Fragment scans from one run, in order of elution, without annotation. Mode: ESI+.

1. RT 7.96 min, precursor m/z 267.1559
strong (>30%): 175.145 242.002 249.110

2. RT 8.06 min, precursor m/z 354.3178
strong (>30%): 313.298 331.305 354.316
medium (5-30%): 180.990 287.009 295.158 315.292 332.303 349.292 352.181 352.216
weak (<5%): 114.985 146.997

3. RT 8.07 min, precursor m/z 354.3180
strong (>30%): 331.300 354.319
medium (5-30%): 99.067 103.054 113.044 163.071 171.068 230.137 245.226 251.264 309.890 313.291 332.304 333.291 338.021 338.309 352.235
weak (<5%): 164.802 335.337

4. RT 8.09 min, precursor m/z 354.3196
strong (>30%): 331.299 354.319
medium (5-30%): 89.042 99.061 171.102 231.136 248.209 293.267 297.122 313.294 332.320
weak (<5%): 330.178 349.313 352.136

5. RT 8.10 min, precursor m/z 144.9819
strong (>30%): 121.965 144.981
medium (5-30%): 103.954 131.963
weak (<5%): 123.968

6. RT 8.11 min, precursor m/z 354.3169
strong (>30%): 331.301 354.319
medium (5-30%): 119.080 131.087 219.245 225.071 229.156 230.141 245.237 266.951 279.087 290.827 294.996 313.288 314.293 314.304 315.295 327.051 332.308 333.323 349.315 350.311 350.900
weak (<5%): 113.084 148.195 217.888 314.987

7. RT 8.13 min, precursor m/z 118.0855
strong (>30%): 118.089
medium (5-30%): 117.065

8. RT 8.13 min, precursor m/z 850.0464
strong (>30%): 808.003 850.047
medium (5-30%): 154.997 223.199 250.916 254.986 297.936 319.938 411.960 431.940 498.008 506.280 543.958 563.965 575.419 675.974 676.996 685.298 808.361 809.025
weak (<5%): 246.099 299.928 324.140 359.957 369.320 469.951 503.957 581.405 584.002 643.475 664.995 679.025 695.992 805.532 809.982 847.570

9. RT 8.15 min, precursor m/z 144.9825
strong (>30%): 121.965 144.981
medium (5-30%): 103.955 131.962

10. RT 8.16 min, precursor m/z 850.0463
strong (>30%): 808.004 850.047
medium (5-30%): 245.947 369.050 471.967 523.962 563.959 587.472 628.003 655.967 675.986 694.003 808.974 809.012
weak (<5%): 203.124 212.915 228.904 256.976 312.992 314.990 319.937 359.946 372.729 431.939 433.960 441.989 461.221 552.011 553.401 565.978 595.998 663.419 695.993 747.477 806.519 810.007

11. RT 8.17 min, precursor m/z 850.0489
strong (>30%): 543.950 808.000 850.054
medium (5-30%): 135.082 196.872 232.928 283.982 285.015 287.955 411.937 413.219 428.354 480.017 500.987 553.019 563.964 635.962 655.959 675.976 808.892 808.995 809.992 847.682
weak (<5%): 235.978 236.967 299.261 327.983 344.931 357.182 412.933 523.966 548.955 603.960 734.453 806.497 811.965

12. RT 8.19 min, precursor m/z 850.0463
strong (>30%): 807.997 850.040
medium (5-30%): 221.086 245.937 282.959 328.965 348.971 357.960 583.975 675.972 676.007 677.008 809.017
weak (<5%): 228.914 254.965 257.935 268.005 268.920 271.922 291.226 319.948 320.823 349.270 371.928 419.996 430.926 431.944 432.922 441.993 451.971 461.961 471.956 567.331 593.043 676.929 807.022

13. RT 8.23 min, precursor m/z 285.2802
strong (>30%): 285.282
medium (5-30%): 85.099 164.939 242.285 265.263
weak (<5%): 99.117 117.086 171.124 215.886 227.127 235.201 240.152 244.240 249.147 269.713

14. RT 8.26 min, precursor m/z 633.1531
strong (>30%): 633.146
medium (5-30%): 87.044 190.926 196.864 211.107 224.060 347.213 356.079 362.011 371.094 374.116 375.112 493.009 551.003 630.484 631.529
weak (<5%): 286.006 349.219 402.963 433.084 446.124 543.847 546.352 599.481 599.637 631.405 631.461

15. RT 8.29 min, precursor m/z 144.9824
strong (>30%): 121.964 144.980
medium (5-30%): 103.954 122.967 131.960

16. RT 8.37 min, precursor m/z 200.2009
strong (>30%): 200.199
medium (5-30%): 173.113 184.133

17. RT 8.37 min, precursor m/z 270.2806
strong (>30%): 270.282
medium (5-30%): 90.093 212.199 230.220 251.200 252.242

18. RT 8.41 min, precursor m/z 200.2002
strong (>30%): 200.203
medium (5-30%): 137.963

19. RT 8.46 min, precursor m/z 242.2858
strong (>30%): 200.054 214.128

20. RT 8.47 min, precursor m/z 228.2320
strong (>30%): 228.235
medium (5-30%): 203.955 211.167

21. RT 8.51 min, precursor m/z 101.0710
strong (>30%): 101.072
medium (5-30%): 100.953

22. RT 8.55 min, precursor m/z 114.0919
strong (>30%): 114.090
medium (5-30%): 114.031

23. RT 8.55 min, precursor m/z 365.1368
strong (>30%): 365.135
medium (5-30%): 211.059 236.129 237.141 248.058 363.261
weak (<5%): 226.863 235.230 236.958 252.840 362.944

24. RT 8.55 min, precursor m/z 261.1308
strong (>30%): 214.109 261.131
medium (5-30%): 113.135 215.895

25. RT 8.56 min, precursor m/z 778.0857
strong (>30%): 117.090 693.992 778.096
medium (5-30%): 97.063 115.073 153.006 182.968 184.075 209.109 225.047 245.939 256.977 265.145 267.013 267.208 270.006 284.831 291.222 309.280 317.943 325.127 356.076 368.742 373.103 383.164 409.951 429.084 496.302 541.972 543.968 640.475 695.012 735.072 736.047 736.990 774.584

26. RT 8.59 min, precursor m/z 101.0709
strong (>30%): 101.072
medium (5-30%): 85.025

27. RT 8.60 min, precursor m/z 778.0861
strong (>30%): 561.967 694.002 695.002 736.046
medium (5-30%): 119.084 124.085 184.077 223.057 223.927 225.048 243.949 246.919 291.221 292.211 295.943 297.941 298.081 317.936 321.174 354.935 355.064 357.056 357.226 368.996 429.954 432.943 449.968 454.278 493.327 521.983 529.319 613.332 663.460 736.103 737.057 774.452

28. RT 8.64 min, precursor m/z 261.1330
strong (>30%): 143.064 192.092 227.102 241.203 259.209

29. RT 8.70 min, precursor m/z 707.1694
strong (>30%): 707.173
medium (5-30%): 87.041 117.090 160.110 175.129 195.107 197.076 203.130 224.062 231.164 253.124 259.206 261.174 264.242 291.227 303.019 313.120 337.105 338.105 360.041 365.145 371.104 372.134 373.099 374.087 391.301 399.195 445.115 447.122 494.020 497.371 520.155 537.279 608.590 622.028 705.563

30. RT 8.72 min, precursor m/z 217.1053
strong (>30%): 173.075 217.108
medium (5-30%): 174.011
weak (<5%): 211.264

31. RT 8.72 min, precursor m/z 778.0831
strong (>30%): 693.987
medium (5-30%): 117.091 118.097 175.132 179.142 184.072 225.932 233.176 243.944 249.126 255.039 266.204 291.218 295.261 297.063 302.216 317.938 325.200 338.929 429.942 449.960 465.340 500.001 541.963 561.969 579.361 694.999 736.042 765.614
weak (<5%): 167.116 244.169 298.929 339.181 431.961 695.984 776.079

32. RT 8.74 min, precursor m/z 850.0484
strong (>30%): 807.999 850.049
medium (5-30%): 236.967 563.956 675.973 809.002
weak (<5%): 254.970 283.259 299.931 442.005 543.959 554.002 810.004

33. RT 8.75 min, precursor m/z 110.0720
strong (>30%): 109.077 110.071

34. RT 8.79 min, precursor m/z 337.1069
strong (>30%): 337.103
medium (5-30%): 153.095 303.309 321.314
weak (<5%): 95.083 97.096 125.126 195.122 207.103 254.259 255.009 277.174 296.284 303.154 309.218 319.226 335.223 335.265

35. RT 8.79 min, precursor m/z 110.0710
strong (>30%): 109.075 110.072

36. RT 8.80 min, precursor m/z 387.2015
strong (>30%): 387.204
medium (5-30%): 179.064 207.212 225.040 281.135 291.151 339.348 341.188 385.239
weak (<5%): 349.186 385.191

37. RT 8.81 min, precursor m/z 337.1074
strong (>30%): 337.106
medium (5-30%): 85.100 111.116 168.996 319.837 321.313 335.167 335.255
weak (<5%): 167.924 171.121 175.118 179.177 240.230 277.186

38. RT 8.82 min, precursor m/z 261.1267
strong (>30%): 261.128
medium (5-30%): 171.115 173.121

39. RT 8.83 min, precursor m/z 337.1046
strong (>30%): 337.104
medium (5-30%): 143.109 151.093 175.134 219.003 247.243 250.094 321.314 322.311 335.242
weak (<5%): 130.057 163.148 197.117 210.121 226.220 227.179 227.273 230.053 265.099 290.903 300.876 303.300 303.325 320.296 335.218 335.307

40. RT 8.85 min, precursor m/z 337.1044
strong (>30%): 337.105
medium (5-30%): 117.090 179.107 227.175 251.233 254.135 296.324 319.175 321.307 322.317 335.150
weak (<5%): 125.093 303.299 335.227

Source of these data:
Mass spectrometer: maXis
Preparation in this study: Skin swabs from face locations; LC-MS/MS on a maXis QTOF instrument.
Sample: run type: pooled QC
Title: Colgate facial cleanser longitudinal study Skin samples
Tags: Facial cleanser, skin, temporal
